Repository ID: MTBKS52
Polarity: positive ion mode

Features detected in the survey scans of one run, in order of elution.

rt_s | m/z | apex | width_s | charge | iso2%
791 | 243.882 | 3.1e1 | 6 | - | -
791 | 223.987 | 2.5e1 | 9 | - | -
791 | 178.989 | 1.0e1 | 7 | - | -
791 | 130.974 | 1.0e1 | 8 | - | -
792 | 182.964 | 3.0e1 | 3 | - | -
792 | 313.897 | 1.6e1 | 3 | - | -
792 | 128.953 | 1.2e1 | 3 | - | -
793 | 100.014 | 1.6e1 | 8 | - | -
793 | 112.519 | 2.5e1 | 3 | 1 | -
793 | 114.023 | 1.0e1 | 9 | - | -
794 | 113.969 | 2.8e1 | 14 | - | -
794 | 137.971 | 1.4e1 | 6 | - | -
795 | 110.024 | 2.9e1 | 42 | - | -
795 | 113.022 | 2.7e1 | 8 | - | -
795 | 241.883 | 2.2e1 | 10 | - | -
795 | 142.997 | 1.9e1 | 6 | - | -
796 | 112.522 | 2.9e1 | 10 | - | -
796 | 241.879 | 3.3e1 | 9 | - | -
796 | 165.992 | 1.9e1 | 12 | - | -
797 | 115.970 | 3.4e1 | 30 | - | -
798 | 313.894 | 1.3e1 | 3 | - | -
799 | 143.961 | 4.5e1 | 13 | - | -
799 | 140.998 | 3.7e1 | 10 | - | -
799 | 243.878 | 2.2e1 | 5 | - | -
800 | 186.977 | 4.1e1 | 8 | - | -
800 | 112.521 | 2.8e1 | 13 | - | -
801 | 491.258 | 2.5e1 | 7 | - | -
801 | 178.988 | 1.0e1 | 9 | - | -
802 | 141.960 | 2.8e1 | 3 | - | -
802 | 154.996 | 1.2e1 | 5 | - | -
802 | 137.967 | 1.2e1 | 3 | - | -
802 | 142.992 | 1.6e1 | 7 | - | -
803 | 473.247 | 2.4e1 | 4 | - | -
803 | 184.987 | 5.6e1 | 4 | 1 | -
803 | 128.954 | 1.0e1 | 11 | - | -
804 | 143.964 | 5.7e1 | 13 | - | -
804 | 165.987 | 2.0e1 | 7 | - | -
804 | 616.350 | 1.2e1 | 6 | - | -
804 | 114.020 | 1.2e1 | 7 | - | -
805 | 223.990 | 2.2e1 | 3 | - | -
805 | 149.023 | 1.0e1 | 6 | - | -
806 | 447.228 | 4.2e1 | 6 | - | -
806 | 337.256 | 3.5e1 | 4 | - | -
806 | 142.996 | 2.0e1 | 5 | - | -
806 | 145.955 | 1.8e1 | 4 | - | -
807 | 101.078 | 1.6e1 | 13 | - | -
807 | 506.227 | 1.4e1 | 11 | - | -
807 | 270.092 | 1.3e1 | 5 | - | -
807 | 302.970 | 2.2e1 | 7 | - | -
808 | 101.515 | 1.0e1 | 4 | - | -
808 | 245.873 | 1.7e1 | 3 | - | -
809 | 337.262 | 4.1e1 | 13 | - | -
809 | 284.908 | 1.5e1 | 6 | - | -
810 | 447.235 | 4.7e1 | 4 | - | -
810 | 158.963 | 2.6e1 | 7 | - | -
810 | 101.017 | 1.4e1 | 4 | - | -
810 | 241.877 | 1.3e1 | 3 | - | -
810 | 115.970 | 3.4e1 | 3 | - | -
811 | 505.223 | 5.7e1 | 8 | - | -
811 | 616.378 | 1.2e1 | 4 | - | -
812 | 186.975 | 3.9e1 | 4 | - | -
812 | 141.985 | 3.8e1 | 8 | - | -
812 | 473.236 | 2.9e1 | 7 | - | -
812 | 243.882 | 2.7e1 | 3 | - | -
812 | 506.239 | 1.9e1 | 4 | - | -
812 | 157.999 | 1.2e1 | 4 | - | -
813 | 101.014 | 1.1e1 | 3 | - | -
813 | 113.974 | 2.1e1 | 5 | - | -
813 | 117.964 | 1.2e1 | 15 | - | -
814 | 141.000 | 4.1e1 | 14 | - | -
814 | 241.881 | 2.9e1 | 3 | - | -
814 | 302.961 | 2.7e1 | 5 | - | -
814 | 142.989 | 1.9e1 | 5 | - | -
814 | 529.357 | 1.8e1 | 4 | - | -
814 | 540.172 | 1.5e1 | 5 | - | -
814 | 182.965 | 3.9e1 | 10 | - | -
814 | 491.244 | 3.6e1 | 11 | - | -
814 | 137.968 | 1.0e1 | 7 | - | -
816 | 417.221 | 1.6e1 | 3 | - | -
816 | 158.967 | 2.1e1 | 9 | - | -
816 | 335.248 | 2.0e1 | 4 | - | -
816 | 144.984 | 1.2e1 | 4 | - | -
817 | 599.368 | 1.2e1 | 6 | - | -
818 | 112.519 | 2.6e1 | 5 | - | -
818 | 145.959 | 1.9e1 | 4 | - | -
818 | 448.230 | 1.5e1 | 7 | - | -
819 | 337.264 | 3.0e1 | 4 | - | -
819 | 302.967 | 2.3e1 | 4 | - | -
819 | 113.967 | 1.7e1 | 4 | - | -
819 | 284.899 | 1.4e1 | 7 | - | -
819 | 304.958 | 1.1e1 | 4 | - | -
820 | 143.963 | 5.3e1 | 5 | - | -
820 | 447.230 | 5.1e1 | 17 | - | -
820 | 927.161 | 1.1e1 | 4 | - | -
820 | 466.235 | 2.0e1 | 8 | - | -
821 | 165.993 | 2.1e1 | 2 | - | -
822 | 505.228 | 6.4e1 | 5 | - | -
822 | 113.020 | 3.1e1 | 37 | - | -
822 | 473.249 | 2.1e1 | 3 | - | -
823 | 144.988 | 1.2e1 | 4 | - | -
823 | 158.004 | 1.1e1 | 4 | - | -
823 | 483.249 | 2.7e1 | 4 | - | -
823 | 165.986 | 2.1e1 | 3 | - | -
824 | 312.256 | 3.2e1 | 4 | - | -
824 | 245.876 | 1.7e1 | 4 | - | -
824 | 101.079 | 2.4e1 | 7 | - | -
825 | 143.966 | 5.5e1 | 5 | - | -
825 | 125.972 | 1.0e1 | 6 | - | -
825 | 115.971 | 3.8e1 | 17 | - | -
825 | 539.160 | 2.6e1 | 4 | - | -
826 | 337.265 | 2.1e1 | 3 | - | -
827 | 141.989 | 3.3e1 | 2 | - | -
827 | 145.955 | 2.2e1 | 6 | - | -
827 | 615.378 | 1.2e1 | 3 | - | -
829 | 243.883 | 3.0e1 | 4 | - | -
829 | 113.967 | 2.3e1 | 6 | - | -
830 | 165.991 | 2.5e1 | 5 | - | -
830 | 101.074 | 1.7e1 | 9 | - | -
830 | 101.016 | 1.2e1 | 14 | - | -
830 | 286.901 | 1.2e1 | 4 | - | -
831 | 115.967 | 2.6e1 | 6 | - | -
831 | 256.905 | 1.9e1 | 4 | - | -
832 | 140.998 | 3.9e1 | 11 | - | -
832 | 311.250 | 1.7e1 | 5 | - | -
833 | 263.238 | 1.1e1 | 5 | - | -
833 | 243.878 | 4.2e1 | 4 | - | -
833 | 182.964 | 3.6e1 | 5 | - | -
834 | 110.025 | 2.7e1 | 4 | - | -
834 | 165.988 | 2.3e1 | 2 | - | -
834 | 100.017 | 2.1e1 | 22 | - | -
835 | 186.977 | 4.0e1 | 16 | - | -
835 | 241.886 | 1.9e1 | 2 | - | -
836 | 223.986 | 2.7e1 | 18 | - | -
837 | 117.969 | 1.0e1 | 4 | - | -
837 | 142.991 | 2.5e1 | 9 | - | -
837 | 101.514 | 1.0e1 | 6 | - | -
837 | 128.961 | 1.0e1 | 7 | - | -
838 | 101.014 | 1.2e1 | 4 | - | -
838 | 140.996 | 4.0e1 | 4 | - | -
838 | 286.904 | 1.3e1 | 5 | - | -
839 | 101.075 | 1.5e1 | 5 | - | -
839 | 178.990 | 1.0e1 | 5 | - | -
839 | 633.372 | 3.5e1 | 8 | - | -
839 | 600.388 | 2.4e1 | 4 | - | -
839 | 144.979 | 1.9e1 | 5 | - | -
839 | 313.897 | 1.7e1 | 9 | - | -
840 | 617.386 | 3.0e1 | 10 | 1 | 50
840 | 417.232 | 1.6e1 | 4 | - | -
841 | 337.266 | 1.7e1 | 3 | - | -
841 | 634.365 | 1.3e1 | 5 | - | -
841 | 182.962 | 3.3e1 | 4 | - | -
841 | 615.377 | 2.4e1 | 7 | - | -
841 | 165.988 | 2.3e1 | 7 | - | -
842 | 143.964 | 6.4e1 | 19 | - | -
842 | 145.958 | 2.4e1 | 4 | - | -
842 | 101.513 | 1.3e1 | 4 | - | -
843 | 245.878 | 2.2e1 | 5 | - | -
843 | 101.014 | 1.4e1 | 2 | - | -
843 | 114.018 | 1.1e1 | 25 | - | -
845 | 115.967 | 2.4e1 | 5 | - | -
845 | 284.908 | 1.9e1 | 4 | - | -
846 | 156.995 | 1.7e1 | 5 | - | -
846 | 639.094 | 1.2e1 | 4 | - | -
846 | 261.212 | 1.1e1 | 4 | - | -
847 | 101.078 | 2.3e1 | 8 | - | -
847 | 280.232 | 5.3e1 | 6 | - | -
848 | 333.142 | 2.4e1 | 6 | - | -
848 | 158.968 | 2.3e1 | 5 | - | -
848 | 100.017 | 2.2e1 | 6 | - | -
848 | 125.970 | 1.1e1 | 6 | - | -
848 | 223.987 | 3.3e1 | 11 | - | -
848 | 466.239 | 3.1e1 | 5 | - | -
848 | 541.156 | 2.3e1 | 5 | - | -
849 | 182.961 | 3.0e1 | 6 | - | -
849 | 241.880 | 2.2e1 | 7 | - | -
849 | 158.007 | 1.0e1 | 3 | - | -
849 | 616.371 | 3.2e1 | 5 | - | -
850 | 145.957 | 2.1e1 | 5 | - | -
850 | 261.218 | 1.8e1 | 4 | - | -
850 | 480.428 | 1.1e1 | 6 | 1 | -
850 | 137.971 | 1.3e1 | 5 | - | -
850 | 101.514 | 1.2e1 | 12 | - | -
850 | 592.543 | 1.1e1 | 3 | - | -
850 | 604.536 | 1.0e1 | 3 | - | -
851 | 337.135 | 4.4e1 | 4 | - | -
851 | 110.023 | 2.8e1 | 33 | - | -
851 | 142.999 | 1.7e1 | 6 | - | -
852 | 549.388 | 2.3e1 | 3 | - | -
852 | 115.968 | 2.8e1 | 5 | - | -
852 | 313.897 | 1.6e1 | 4 | - | -
853 | 599.366 | 4.6e1 | 3 | - | -
853 | 312.250 | 1.4e1 | 4 | - | -
853 | 733.394 | 5.3e1 | 9 | 1 | -
853 | 497.284 | 1.7e1 | 3 | - | -
853 | 113.967 | 1.4e1 | 8 | - | -
853 | 753.386 | 1.1e1 | 5 | - | -
853 | 540.517 | 1.0e1 | 10 | - | -
854 | 271.087 | 3.2e1 | 7 | - | -
854 | 639.095 | 2.4e1 | 5 | - | -
854 | 158.964 | 1.8e1 | 4 | - | -
